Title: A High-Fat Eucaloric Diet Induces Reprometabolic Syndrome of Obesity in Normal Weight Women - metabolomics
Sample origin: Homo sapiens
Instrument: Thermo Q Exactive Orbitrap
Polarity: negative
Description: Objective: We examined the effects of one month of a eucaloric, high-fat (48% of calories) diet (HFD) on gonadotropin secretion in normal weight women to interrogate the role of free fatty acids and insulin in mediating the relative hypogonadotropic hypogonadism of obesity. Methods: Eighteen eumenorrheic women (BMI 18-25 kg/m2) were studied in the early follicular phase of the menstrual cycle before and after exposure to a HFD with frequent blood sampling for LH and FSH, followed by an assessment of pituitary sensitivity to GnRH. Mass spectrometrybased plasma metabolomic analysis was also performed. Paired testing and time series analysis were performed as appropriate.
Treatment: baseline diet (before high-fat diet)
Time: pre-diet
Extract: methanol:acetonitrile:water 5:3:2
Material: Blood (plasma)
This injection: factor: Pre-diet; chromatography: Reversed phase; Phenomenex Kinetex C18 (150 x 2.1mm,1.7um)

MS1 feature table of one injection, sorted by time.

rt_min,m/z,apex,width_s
1.50,116.971,5.4e4,7
1.50,158.006,2.3e4,10
1.50,586.955,2.0e4,3
1.50,480.934,1.3e4,2
1.50,92.032,1.3e4,4
1.50,413.004,1.8e5,6
1.50,412.967,1.7e5,5
1.50,396.972,1.4e5,5
1.50,494.970,1.3e5,5
1.50,478.975,1.0e5,6
1.50,614.950,8.2e4,4
1.50,628.966,8.0e4,6
1.50,696.953,7.4e4,4
1.50,846.943,2.8e4,4
1.50,264.016,2.6e4,8
1.50,100.008,2.4e4,4
1.50,518.967,2.2e4,3
1.50,154.995,1.9e4,3
1.50,346.938,1.7e4,3
1.51,176.046,1.8e4,10
1.51,577.009,2.2e4,6
1.52,508.986,2.7e5,7
1.52,100.998,2.3e5,1
1.52,427.019,1.3e5,8
1.52,410.988,1.0e5,7
1.52,576.973,9.2e4,5
1.52,127.004,8.1e4,12
1.52,658.978,7.8e4,5
1.52,509.021,6.0e4,7
1.52,792.973,5.3e4,4
1.52,778.957,3.9e4,4
1.52,860.959,3.9e4,4
1.52,740.982,3.3e4,4
1.52,408.978,3.1e4,7
1.52,194.057,2.1e4,10
1.52,332.959,2.0e4,4
1.53,263.013,3.6e5,10
1.53,426.983,3.4e5,7
1.53,345.016,3.3e5,9
1.53,590.989,1.9e5,6
1.53,126.995,1.1e5,3
1.53,560.978,1.1e5,5
1.53,113.980,9.3e4,11
1.53,642.982,8.1e4,6
1.53,495.007,7.6e4,6
1.53,606.008,6.3e4,7
1.53,710.969,6.2e4,5
1.53,724.985,6.1e4,5
1.53,754.998,5.8e4,5
1.53,157.011,5.1e4,16
1.53,490.981,5.0e4,7
1.53,806.987,4.8e4,5
1.53,292.003,3.3e4,11
1.53,263.980,3.2e4,8
1.53,476.965,3.1e4,7
1.53,587.000,2.1e4,5
1.53,126.996,1.4e5,6
1.53,672.993,1.3e5,6
1.53,185.017,7.0e4,7
1.53,574.994,6.5e4,6
1.53,492.991,6.3e4,7
1.53,656.997,4.3e4,7
1.53,874.975,3.9e4,4
1.53,109.985,3.8e4,12
1.53,126.992,3.7e4,6
1.53,836.999,3.5e4,3
1.53,572.984,3.4e4,6
1.53,223.030,2.5e4,4
1.53,67.029,2.4e4,7
1.53,84.021,2.3e4,8
1.53,126.961,2.2e4,11
1.53,942.962,2.2e4,2
1.53,68.781,1.6e4,2
1.53,558.968,1.6e4,5
1.53,177.077,1.3e4,3
1.53,736.942,1.3e4,2
1.53,94.040,1.3e4,1
1.54,211.008,3.4e4,9
1.54,716.042,3.2e4,6
1.54,76.003,2.9e4,60
1.54,97.026,2.3e4,6
1.54,865.029,4.2e4,3
1.54,343.021,1.6e4,4
1.55,851.013,3.6e4,5
1.55,808.946,2.3e4,6
1.55,140.034,1.7e4,11
1.56,305.041,3.1e4,2
1.56,141.010,3.5e5,5
1.56,605.005,3.5e5,7
1.56,701.024,3.2e5,5
1.56,687.008,2.6e5,6
1.56,141.008,1.3e5,6
1.56,359.999,1.2e5,8
1.56,783.027,9.2e4,6
1.56,113.992,9.1e4,8
1.56,769.011,8.8e4,6
1.56,141.006,7.1e4,6
1.56,73.015,5.1e4,48
1.56,797.042,5.0e4,5
1.56,504.996,4.9e4,8
